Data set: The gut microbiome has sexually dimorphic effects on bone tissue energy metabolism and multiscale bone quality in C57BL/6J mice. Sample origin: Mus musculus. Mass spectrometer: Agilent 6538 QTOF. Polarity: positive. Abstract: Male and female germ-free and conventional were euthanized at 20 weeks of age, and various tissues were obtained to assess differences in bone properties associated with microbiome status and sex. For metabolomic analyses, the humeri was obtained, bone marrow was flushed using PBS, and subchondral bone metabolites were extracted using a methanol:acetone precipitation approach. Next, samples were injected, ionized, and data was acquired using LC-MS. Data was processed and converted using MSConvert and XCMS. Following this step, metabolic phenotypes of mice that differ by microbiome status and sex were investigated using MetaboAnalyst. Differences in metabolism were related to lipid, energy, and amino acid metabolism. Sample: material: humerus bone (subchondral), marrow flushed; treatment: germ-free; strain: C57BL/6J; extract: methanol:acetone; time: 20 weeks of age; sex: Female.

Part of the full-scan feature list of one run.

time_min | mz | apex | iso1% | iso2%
20.96 | 108.077 | 1.2e3 | - | -
20.96 | 106.062 | 1.0e3 | - | -
20.98 | 137.962 | 2.6e3 | - | -
20.98 | 130.978 | 2.0e3 | - | -
20.98 | 109.099 | 1.5e3 | - | -
20.98 | 269.129 | 1.2e3 | - | -
20.98 | 117.953 | 1.0e3 | - | -
21.00 | 120.968 | 4.5e3 | - | -
21.00 | 130.982 | 2.5e3 | - | -
21.00 | 126.961 | 1.8e3 | - | -
21.00 | 112.987 | 1.4e3 | - | -
21.00 | 191.938 | 1.3e3 | - | -
21.00 | 124.036 | 1.2e3 | - | -
21.02 | 158.976 | 2.9e3 | - | -
21.02 | 208.906 | 1.3e3 | - | -
21.02 | 102.127 | 1.3e3 | - | -
21.05 | 161.977 | 1.7e3 | - | -
21.05 | 305.239 | 1.5e3 | - | -
21.05 | 126.997 | 1.3e3 | - | -
21.07 | 141.957 | 6.0e3 | - | -
21.07 | 114.951 | 3.9e3 | - | -
21.07 | 126.124 | 9.9e2 | - | -
21.07 | 148.906 | 9.5e2 | - | -
21.09 | 117.931 | 4.4e3 | - | -
21.09 | 108.961 | 2.3e3 | - | -
21.09 | 102.951 | 2.0e3 | - | -
21.09 | 150.912 | 1.5e3 | - | -
21.09 | 150.929 | 1.5e3 | - | -
21.09 | 191.952 | 1.4e3 | - | -
21.11 | 115.975 | 2.1e3 | - | -
21.11 | 277.210 | 1.4e3 | - | -
21.11 | 132.071 | 1.1e3 | - | -
21.14 | 1559.909 | 1.3e3 | - | -
21.16 | 149.905 | 1.3e3 | - | -
21.16 | 121.968 | 1.0e3 | - | -
21.18 | 217.097 | 3.6e3 | - | -
21.18 | 146.077 | 1.4e3 | - | -
21.18 | 156.957 | 1.2e3 | - | -
21.18 | 441.294 | 1.1e3 | - | -
21.18 | 319.219 | 9.0e2 | - | -
21.18 | 1543.935 | 8.8e2 | - | -
21.21 | 120.964 | 3.3e3 | - | -
21.21 | 193.972 | 1.1e3 | - | -
21.23 | 100.074 | 1.8e3 | - | -
21.25 | 305.154 | 1.6e3 | - | -
21.25 | 295.188 | 1.2e3 | - | -
21.25 | 321.236 | 1.1e3 | - | -
21.27 | 110.067 | 1.7e3 | - | -
21.27 | 143.995 | 1.6e3 | - | -
21.30 | 413.261 | 2.8e3 | - | -
21.30 | 149.042 | 2.2e3 | - | -
21.30 | 164.916 | 2.0e3 | - | -
21.30 | 247.124 | 1.1e3 | - | -
21.30 | 172.093 | 1.0e3 | - | -
21.32 | 285.276 | 3.2e3 | - | -
21.32 | 381.291 | 1.8e3 | - | -
21.32 | 105.068 | 1.2e3 | - | -
21.32 | 293.202 | 9.9e2 | - | -
21.34 | 217.097 | 3.9e3 | - | -
21.34 | 353.256 | 2.1e3 | - | -
21.36 | 257.242 | 4.4e3 | - | -
21.36 | 285.271 | 3.4e3 | - | -
21.36 | 323.221 | 1.1e3 | - | -
21.36 | 173.076 | 1.1e3 | - | -
21.36 | 259.125 | 8.8e2 | - | -
21.36 | 123.135 | 7.7e2 | - | -
21.39 | 126.997 | 1.3e3 | - | -
21.39 | 267.261 | 1.2e3 | - | -
21.39 | 347.125 | 1.2e3 | - | -
21.41 | 239.234 | 1.9e3 | - | -
21.41 | 425.210 | 1.7e3 | - | -
21.41 | 108.957 | 1.5e3 | - | -
21.41 | 215.119 | 1.2e3 | - | -
21.41 | 1559.898 | 8.2e2 | - | -
21.43 | 248.893 | 1.5e3 | - | -
21.43 | 220.932 | 1.1e3 | - | -
21.48 | 134.988 | 1.4e3 | - | -
21.48 | 113.935 | 1.2e3 | - | -
21.48 | 116.102 | 1.0e3 | - | -
21.50 | 231.905 | 1.2e3 | - | -
21.52 | 193.159 | 1.7e3 | - | -
21.52 | 215.083 | 1.6e3 | - | -
21.55 | 126.965 | 2.0e3 | - | -
21.57 | 138.101 | 5.7e3 | - | -
21.57 | 288.918 | 1.3e3 | - | -
21.59 | 100.928 | 1.2e3 | - | -
21.59 | 128.069 | 1.1e3 | - | -
21.59 | 265.881 | 9.2e2 | - | -
21.59 | 441.849 | 8.9e2 | - | -
21.61 | 114.955 | 1.5e3 | - | -
21.61 | 198.125 | 9.9e2 | - | -
21.64 | 353.263 | 2.7e3 | - | -
21.64 | 267.113 | 1.3e3 | - | -
21.64 | 1559.912 | 9.3e2 | - | -
21.64 | 356.873 | 8.1e2 | - | -
21.64 | 1543.933 | 6.1e2 | - | -
21.66 | 441.287 | 8.9e2 | - | -
21.66 | 118.907 | 8.4e2 | - | -
21.68 | 111.940 | 2.0e3 | - | -
21.68 | 291.187 | 1.0e3 | - | -
21.68 | 218.103 | 7.0e2 | - | -
21.70 | 126.961 | 2.0e3 | - | -
21.70 | 226.173 | 1.4e3 | - | -
21.73 | 102.951 | 1.6e3 | - | -
21.75 | 262.918 | 1.5e3 | - | -
21.75 | 175.118 | 1.2e3 | - | -
21.75 | 499.808 | 7.5e2 | - | -
21.77 | 256.255 | 8.9e2 | - | -
21.80 | 285.271 | 1.8e3 | - | -
21.80 | 132.075 | 1.5e3 | - | -
21.80 | 250.174 | 1.3e3 | - | -
21.80 | 111.943 | 1.3e3 | - | -
21.80 | 550.620 | 8.9e2 | - | -
21.82 | 132.071 | 9.5e2 | - | -
21.84 | 148.110 | 2.2e3 | - | -
21.86 | 217.103 | 5.9e3 | - | -
21.86 | 215.083 | 1.2e3 | - | -
21.91 | 200.945 | 1.6e3 | - | -
21.91 | 107.070 | 1.4e3 | - | -
21.91 | 249.899 | 1.4e3 | - | -
21.91 | 122.141 | 1.1e3 | - | -
21.93 | 249.904 | 1.3e3 | - | -
21.98 | 362.890 | 4.8e3 | - | -
22.00 | 164.925 | 6.5e3 | - | -
22.02 | 617.824 | 2.2e3 | - | -
22.02 | 161.101 | 1.8e3 | - | -
22.02 | 122.080 | 1.5e3 | - | -
22.05 | 362.897 | 5.6e3 | - | -
22.05 | 447.872 | 4.1e3 | - | -
22.05 | 590.809 | 3.3e3 | - | -
22.05 | 308.853 | 3.2e3 | - | -
22.05 | 563.787 | 2.2e3 | - | -
22.05 | 478.807 | 2.1e3 | - | -
22.05 | 675.787 | 2.1e3 | - | -
22.05 | 733.737 | 1.9e3 | - | -
22.05 | 565.788 | 1.6e3 | - | -
22.05 | 334.879 | 1.5e3 | - | -
22.05 | 876.669 | 9.1e2 | - | -
22.07 | 505.829 | 4.1e3 | - | -
22.07 | 648.760 | 2.7e3 | - | -
22.07 | 337.870 | 2.3e3 | - | -
22.07 | 393.833 | 2.0e3 | - | -
22.07 | 735.736 | 1.7e3 | - | -
22.07 | 354.840 | 1.6e3 | - | -
22.07 | 507.825 | 1.5e3 | - | -
22.07 | 845.734 | 1.3e3 | - | -
22.07 | 621.746 | 1.1e3 | - | -
22.07 | 903.693 | 1.1e3 | - | -
22.09 | 277.917 | 5.9e3 | - | -
22.09 | 420.853 | 4.2e3 | - | -
22.09 | 590.801 | 3.1e3 | - | -
22.09 | 532.844 | 3.1e3 | - | -
22.09 | 133.072 | 2.1e3 | - | -
22.09 | 252.893 | 1.9e3 | - | -
22.09 | 702.804 | 1.7e3 | - | -
22.09 | 124.609 | 1.6e3 | - | -
22.09 | 650.763 | 1.4e3 | - | -
22.09 | 592.797 | 1.3e3 | - | -
22.11 | 192.941 | 6.3e3 | - | -
22.11 | 335.872 | 5.1e3 | - | -
22.11 | 165.922 | 2.8e3 | - | -
22.11 | 439.812 | 2.0e3 | - | -
22.11 | 480.803 | 1.7e3 | - | -
22.11 | 422.846 | 1.7e3 | - | -
22.11 | 706.580 | 1.4e3 | - | -
22.14 | 310.855 | 2.3e3 | - | -
22.14 | 161.106 | 2.2e3 | - | -
22.14 | 269.860 | 1.5e3 | - | -
22.14 | 226.173 | 1.1e3 | - | -
22.16 | 250.900 | 4.4e3 | - | -
22.16 | 124.384 | 4.2e3 | - | -
22.16 | 124.419 | 3.5e3 | 41 | -
22.16 | 158.070 | 3.0e3 | - | -
22.16 | 124.590 | 2.2e3 | - | -
22.16 | 124.741 | 1.3e3 | - | -
22.16 | 124.710 | 1.2e3 | - | -
22.18 | 124.446 | 3.4e3 | - | -
22.18 | 148.089 | 3.0e3 | - | -
22.18 | 158.066 | 2.4e3 | - | -
22.18 | 124.687 | 1.9e3 | - | -
22.18 | 124.621 | 1.8e3 | - | -
22.18 | 223.878 | 1.2e3 | - | -
22.20 | 175.118 | 2.4e3 | - | -
22.23 | 174.143 | 6.2e3 | - | -
22.23 | 438.187 | 2.9e3 | - | -
22.23 | 259.108 | 2.5e3 | - | -
22.23 | 231.053 | 1.5e3 | - | -
22.25 | 136.045 | 2.4e3 | - | -
22.25 | 349.176 | 2.2e3 | - | -
22.25 | 215.119 | 1.6e3 | - | -
22.25 | 297.164 | 1.6e3 | - | -
22.27 | 305.154 | 4.9e3 | - | -
22.27 | 245.095 | 2.7e3 | - | -
22.27 | 260.925 | 2.3e3 | - | -
22.27 | 233.906 | 2.2e3 | - | -
22.27 | 215.083 | 2.2e3 | - | -
22.29 | 289.119 | 2.4e3 | - | -
22.29 | 213.139 | 2.3e3 | - | -
22.29 | 161.101 | 2.3e3 | - | -
22.29 | 120.078 | 1.7e3 | - | -
22.32 | 437.190 | 9.6e3 | - | -
22.32 | 338.337 | 2.2e3 | - | -
22.32 | 289.155 | 1.6e3 | - | -
22.36 | 217.097 | 1.0e4 | - | -
22.36 | 175.952 | 2.6e3 | - | -
22.39 | 453.157 | 2.4e3 | - | -
22.39 | 557.874 | 2.0e3 | - | -
22.39 | 161.013 | 2.0e3 | - | -
22.41 | 184.883 | 8.2e3 | - | -
22.41 | 217.077 | 2.1e3 | - | -
22.43 | 505.852 | 2.2e3 | - | -
22.45 | 437.867 | 3.0e3 | - | -
22.48 | 311.923 | 3.1e3 | - | -
22.48 | 120.078 | 3.0e3 | - | -
22.48 | 116.102 | 2.9e3 | - | -
22.48 | 295.087 | 2.5e3 | - | -
22.48 | 489.882 | 2.2e3 | - | -
22.48 | 215.139 | 2.2e3 | - | -
22.48 | 213.144 | 2.1e3 | - | -
22.50 | 550.620 | 5.8e3 | 41 | -
22.52 | 198.125 | 5.4e3 | - | -
22.52 | 336.918 | 3.7e3 | - | -
22.52 | 106.955 | 2.1e3 | - | -
22.54 | 369.880 | 2.3e3 | - | -
22.54 | 175.118 | 2.1e3 | - | -
22.57 | 139.100 | 7.7e3 | - | -
22.57 | 702.859 | 2.6e3 | - | -
22.57 | 296.289 | 2.5e3 | - | -
22.57 | 651.855 | 2.3e3 | - | -
22.59 | 447.894 | 4.2e3 | - | -
22.59 | 515.882 | 3.6e3 | - | -
22.59 | 522.586 | 2.5e3 | - | -
22.59 | 226.210 | 1.8e3 | - | -
22.61 | 336.925 | 6.2e3 | - | -
22.61 | 522.594 | 2.6e3 | - | -
22.61 | 133.956 | 2.4e3 | - | -
22.61 | 709.819 | 2.2e3 | - | -
22.61 | 215.083 | 1.9e3 | - | -
22.64 | 379.913 | 2.9e3 | - | -
22.64 | 124.264 | 2.4e3 | - | -
22.64 | 213.139 | 2.3e3 | - | -
22.66 | 573.840 | 2.8e3 | - | -
22.66 | 557.874 | 2.6e3 | - | -
22.66 | 421.896 | 2.5e3 | - | -
22.68 | 913.775 | 1.7e3 | - | -
22.70 | 336.918 | 7.6e3 | - | -
22.70 | 139.104 | 6.6e3 | - | -
22.70 | 404.905 | 6.1e3 | - | -
22.70 | 625.854 | 3.2e3 | - | -
22.70 | 583.873 | 2.9e3 | - | -
22.73 | 420.875 | 6.0e3 | - | -
22.73 | 404.912 | 5.9e3 | - | -
22.73 | 693.843 | 2.5e3 | - | -
22.73 | 719.843 | 2.5e3 | - | -
22.73 | 777.799 | 2.4e3 | - | -
22.73 | 394.876 | 2.2e3 | - | -
22.73 | 530.855 | 2.2e3 | - | -
22.73 | 231.058 | 2.1e3 | - | -
22.75 | 557.866 | 2.3e3 | - | -
22.75 | 845.790 | 1.8e3 | - | -
22.77 | 218.915 | 7.2e3 | - | -
22.77 | 598.842 | 3.2e3 | - | -
22.77 | 709.810 | 2.2e3 | - | -
22.79 | 352.890 | 6.2e3 | - | -
22.79 | 349.176 | 2.0e3 | - | -
22.79 | 124.241 | 1.8e3 | - | -
22.82 | 787.831 | 2.4e3 | - | -
22.84 | 268.257 | 2.0e3 | - | -
22.84 | 762.809 | 1.8e3 | - | -
22.89 | 556.856 | 4.8e3 | - | -
22.91 | 139.100 | 5.6e3 | - | -
22.93 | 133.956 | 2.2e3 | - | -
22.93 | 106.955 | 2.0e3 | - | -
22.93 | 213.139 | 1.9e3 | - | -
22.95 | 284.907 | 2.3e3 | - | -
22.95 | 298.016 | 2.1e3 | - | -
22.98 | 139.104 | 5.5e3 | - | -
22.98 | 702.850 | 5.0e3 | - | -
22.98 | 217.077 | 2.1e3 | - | -
22.98 | 259.108 | 2.0e3 | - | -
22.98 | 818.770 | 1.5e3 | - | -
23.00 | 368.417 | 2.4e3 | - | -
23.02 | 104.958 | 3.8e3 | - | -
23.02 | 379.913 | 2.3e3 | - | -
23.02 | 750.783 | 2.2e3 | - | -
23.02 | 558.852 | 2.0e3 | - | -
23.04 | 215.139 | 2.3e3 | - | -
23.07 | 231.053 | 2.6e3 | - | -
23.11 | 160.031 | 2.4e3 | - | -
23.11 | 124.160 | 2.4e3 | - | -
23.11 | 812.830 | 2.3e3 | - | -
23.11 | 694.824 | 2.0e3 | - | -
23.13 | 420.875 | 7.5e3 | - | -
23.16 | 404.912 | 5.2e3 | - | -
23.16 | 422.875 | 3.2e3 | - | -
23.18 | 1006.751 | 1.6e3 | - | -
23.20 | 896.786 | 3.7e3 | - | -
23.20 | 101.114 | 2.3e3 | - | -
23.20 | 354.892 | 1.8e3 | - | -
23.23 | 692.827 | 5.5e3 | - | -
23.23 | 556.856 | 4.9e3 | - | -
23.23 | 139.100 | 4.2e3 | - | -
23.23 | 974.800 | 3.9e3 | - | -
23.23 | 126.969 | 2.6e3 | - | -
23.23 | 213.139 | 2.5e3 | - | -
23.23 | 855.817 | 2.4e3 | - | -
23.25 | 608.866 | 9.4e3 | - | -
23.25 | 760.812 | 5.3e3 | - | -
23.25 | 488.867 | 5.1e3 | - | -
23.25 | 1110.772 | 2.3e3 | - | -
23.25 | 854.814 | 1.8e3 | - | -
23.27 | 133.956 | 2.2e3 | - | -
23.27 | 610.910 | 1.8e3 | - | -
23.29 | 838.824 | 7.8e3 | - | -
23.29 | 305.154 | 5.5e3 | - | -
23.29 | 624.837 | 5.2e3 | - | -
23.29 | 744.839 | 4.4e3 | - | -
23.29 | 1032.757 | 2.3e3 | - | -
23.29 | 706.580 | 1.7e3 | - | -
23.32 | 200.945 | 9.3e3 | - | -
23.32 | 349.176 | 2.2e3 | - | -
23.32 | 870.777 | 2.0e3 | - | -
23.32 | 923.806 | 2.0e3 | - | -
23.34 | 676.854 | 5.5e3 | - | -
23.34 | 828.802 | 4.3e3 | - | -
23.34 | 610.902 | 2.2e3 | - | -
23.34 | 1016.790 | 1.9e3 | - | -
23.36 | 162.992 | 5.1e3 | - | -
23.36 | 948.802 | 2.3e3 | - | -
23.36 | 215.139 | 1.8e3 | - | -
23.36 | 814.864 | 1.7e3 | - | -
23.38 | 336.925 | 5.0e3 | - | -
23.38 | 556.848 | 4.8e3 | - | -
23.38 | 1042.786 | 3.2e3 | - | -
23.38 | 762.809 | 2.1e3 | - | -
23.41 | 472.898 | 5.8e3 | - | -
23.41 | 1168.730 | 2.1e3 | - | -
23.41 | 1100.744 | 1.8e3 | - | -
23.43 | 227.950 | 4.5e3 | - | -
23.43 | 964.774 | 2.6e3 | - | -
23.43 | 1178.760 | 2.0e3 | - | -
23.45 | 231.058 | 2.2e3 | - | -
23.48 | 906.814 | 6.0e3 | - | -
23.48 | 678.892 | 2.0e3 | - | -
23.50 | 598.842 | 2.4e3 | - | -
23.50 | 694.824 | 2.2e3 | - | -
23.52 | 354.892 | 1.8e3 | - | -
23.54 | 420.882 | 6.7e3 | - | -
23.54 | 162.996 | 5.3e3 | - | -
23.54 | 368.417 | 2.1e3 | - | -
23.57 | 161.013 | 2.5e3 | - | -
23.57 | 880.817 | 2.1e3 | - | -
23.59 | 213.139 | 2.8e3 | - | -
23.59 | 706.580 | 1.8e3 | - | -
23.63 | 217.077 | 2.9e3 | - | -
23.68 | 162.992 | 5.6e3 | - | -
23.68 | 762.809 | 1.9e3 | - | -
23.68 | 291.110 | 1.6e3 | - | -
23.70 | 269.991 | 2.6e3 | - | -
23.70 | 389.243 | 1.9e3 | - | -
23.73 | 298.022 | 3.3e3 | - | -
23.75 | 226.210 | 1.7e3 | - | -
23.77 | 106.955 | 2.0e3 | - | -
23.79 | 336.918 | 4.7e3 | - | -
23.79 | 139.104 | 4.0e3 | - | -
23.79 | 880.816 | 1.6e3 | - | -
23.82 | 420.875 | 5.1e3 | - | -
23.82 | 404.905 | 3.8e3 | - | -
23.82 | 437.190 | 3.1e3 | - | -
23.84 | 120.078 | 1.9e3 | - | -
23.86 | 139.100 | 3.1e3 | - | -
23.86 | 133.956 | 2.5e3 | - | -
23.86 | 213.144 | 1.9e3 | - | -
23.88 | 104.958 | 3.1e3 | - | -
23.88 | 104.012 | 1.4e3 | - | -
23.91 | 200.950 | 5.1e3 | - | -
23.91 | 126.969 | 4.3e3 | - | -
23.91 | 437.183 | 3.9e3 | - | -
23.91 | 171.182 | 2.2e3 | - | -
23.91 | 215.139 | 1.9e3 | - | -
23.91 | 666.822 | 1.6e3 | - | -
23.95 | 598.842 | 1.2e3 | - | -
23.97 | 269.985 | 2.8e3 | - | -
24.02 | 336.925 | 3.3e3 | - | -
24.02 | 204.058 | 2.1e3 | - | -
24.02 | 343.216 | 1.9e3 | - | -
24.04 | 678.892 | 2.0e3 | - | -
24.04 | 252.965 | 1.9e3 | - | -
24.04 | 651.855 | 1.6e3 | - | -
24.04 | 296.289 | 1.4e3 | - | -
24.07 | 133.980 | 1.8e3 | - | -
24.07 | 259.108 | 1.5e3 | - | -
24.09 | 217.041 | 1.6e3 | - | -
24.11 | 169.168 | 1.9e3 | - | -
24.13 | 213.007 | 1.8e3 | - | -
24.18 | 702.850 | 6.3e3 | - | -
24.18 | 610.910 | 2.3e3 | - | -
24.18 | 141.134 | 2.2e3 | - | -
24.18 | 213.139 | 1.7e3 | - | -
24.20 | 104.958 | 2.9e3 | - | -
